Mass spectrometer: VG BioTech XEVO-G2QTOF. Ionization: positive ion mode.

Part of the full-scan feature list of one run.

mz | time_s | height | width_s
141.956 | 9 | 4.4e1 | 3
141.963 | 12 | 6.0e1 | 5
97.969 | 15 | 8.3e1 | 3
141.955 | 22 | 3.4e1 | 4
97.969 | 28 | 6.5e1 | 5
97.969 | 41 | 6.7e1 | 4
86.096 | 113 | 1.4e2 | 6
119.051 | 124 | 3.8e1 | 2
91.053 | 124 | 1.1e2 | 2
110.029 | 128 | 5.7e1 | 4
163.037 | 129 | 5.0e2 | 4
157.077 | 140 | 1.2e2 | 3
245.089 | 141 | 9.3e1 | 5
157.080 | 143 | 6.0e1 | 2
90.053 | 146 | 4.0e1 | 3
145.026 | 161 | 4.6e2 | 5
177.055 | 162 | 4.6e2 | 4
273.066 | 169 | 1.5e2 | 4
163.040 | 170 | 3.9e2 | 2
447.114 | 171 | 5.6e2 | 3
273.053 | 171 | 4.6e1 | 5
447.106 | 178 | 2.3e2 | 7
146.032 | 184 | 1.3e2 | 4
163.038 | 184 | 1.1e4 | 4
135.043 | 184 | 6.6e2 | 6
117.034 | 185 | 5.5e2 | 3
89.038 | 185 | 6.2e1 | 4
145.028 | 185 | 1.3e3 | 4
355.102 | 185 | 5.9e2 | 4
136.045 | 186 | 5.8e1 | 2
165.047 | 186 | 1.8e2 | 5
107.049 | 186 | 1.1e2 | 3
145.024 | 189 | 2.1e2 | 2
158.059 | 201 | 1.3e2 | 3
307.093 | 202 | 9.0e1 | 5
96.083 | 206 | 2.4e2 | 5
112.076 | 210 | 1.1e2 | 2
121.098 | 233 | 8.2e1 | 2
191.144 | 241 | 1.8e2 | 2
153.018 | 246 | 1.2e2 | 3
209.152 | 257 | 6.7e2 | 4
134.104 | 262 | 6.9e1 | 3
133.100 | 263 | 3.0e2 | 3
137.096 | 263 | 2.7e2 | 3
149.131 | 263 | 8.9e1 | 7
631.196 | 271 | 6.3e1 | 3
510.194 | 279 | 8.6e1 | 4
648.203 | 280 | 1.7e2 | 1
661.244 | 287 | 6.6e1 | 2
662.253 | 288 | 3.2e2 | 3
649.209 | 290 | 1.2e2 | 1
656.179 | 295 | 1.5e2 | 2
632.217 | 306 | 2.2e3 | 2
122.026 | 307 | 3.1e2 | 3
494.180 | 307 | 1.9e2 | 3
509.184 | 316 | 1.4e2 | 3
451.170 | 317 | 9.2e1 | 6
493.181 | 319 | 2.7e2 | 4
591.157 | 320 | 8.7e2 | 4
493.188 | 320 | 3.6e2 | 7
593.151 | 320 | 1.6e2 | 4
451.189 | 320 | 7.6e1 | 5
475.176 | 320 | 1.5e2 | 3
592.149 | 321 | 2.3e2 | 5
591.161 | 322 | 3.7e2 | 1
625.173 | 332 | 1.3e2 | 3
509.172 | 332 | 4.9e1 | 7
527.205 | 333 | 9.2e1 | 7
527.190 | 333 | 1.1e2 | 4
491.165 | 333 | 2.2e1 | 3
485.215 | 350 | 5.7e1 | 3
145.101 | 351 | 4.9e1 | 4
465.184 | 351 | 7.3e1 | 3
447.182 | 353 | 7.8e1 | 6
483.202 | 353 | 1.5e3 | 7
466.194 | 353 | 9.3e1 | 4
484.197 | 357 | 1.5e2 | 3
527.186 | 397 | 1.2e2 | 1
509.188 | 397 | 1.2e2 | 37
528.195 | 399 | 7.1e1 | 2
527.219 | 400 | 2.4e1 | 2
149.024 | 446 | 2.8e2 | 4
283.260 | 652 | 1.4e2 | 1
147.930 | 676 | 1.7e2 | 5
149.932 | 681 | 1.5e2 | 5
147.930 | 695 | 2.0e2 | 4
106.905 | 696 | 6.8e1 | 4
147.932 | 700 | 1.4e2 | 4
149.932 | 706 | 1.8e2 | 5
108.907 | 707 | 8.9e1 | 4
142.121 | 715 | 2.4e2 | 6
106.903 | 721 | 5.0e1 | 7
147.931 | 721 | 1.5e2 | 6
149.929 | 725 | 1.4e2 | 11
147.932 | 728 | 1.7e2 | 5
106.902 | 745 | 8.2e1 | 4
106.905 | 756 | 1.0e2 | 4
108.902 | 756 | 7.6e1 | 3
149.932 | 759 | 1.7e2 | 2
147.932 | 760 | 2.2e2 | 8
97.968 | 802 | 1.3e2 | 6
97.966 | 808 | 6.5e1 | 10
141.959 | 815 | 9.9e1 | 3
97.966 | 821 | 1.1e2 | 3
97.969 | 826 | 1.3e2 | 5
141.958 | 827 | 1.2e2 | 3
97.968 | 834 | 1.6e2 | 7
141.959 | 836 | 1.3e2 | 11
141.960 | 844 | 6.4e1 | 7
97.968 | 848 | 1.2e2 | 5
97.969 | 853 | 1.1e2 | 2
97.968 | 860 | 1.1e2 | 8
141.958 | 870 | 9.7e1 | 8
97.970 | 874 | 9.7e1 | 5
97.970 | 881 | 1.4e2 | 5
141.958 | 883 | 6.7e1 | 3
141.961 | 886 | 6.2e1 | 2
97.966 | 888 | 7.5e1 | 3
141.956 | 890 | 6.3e1 | 6
97.970 | 890 | 1.1e2 | 5
97.965 | 894 | 8.3e1 | 2
97.969 | 896 | 1.2e2 | 3
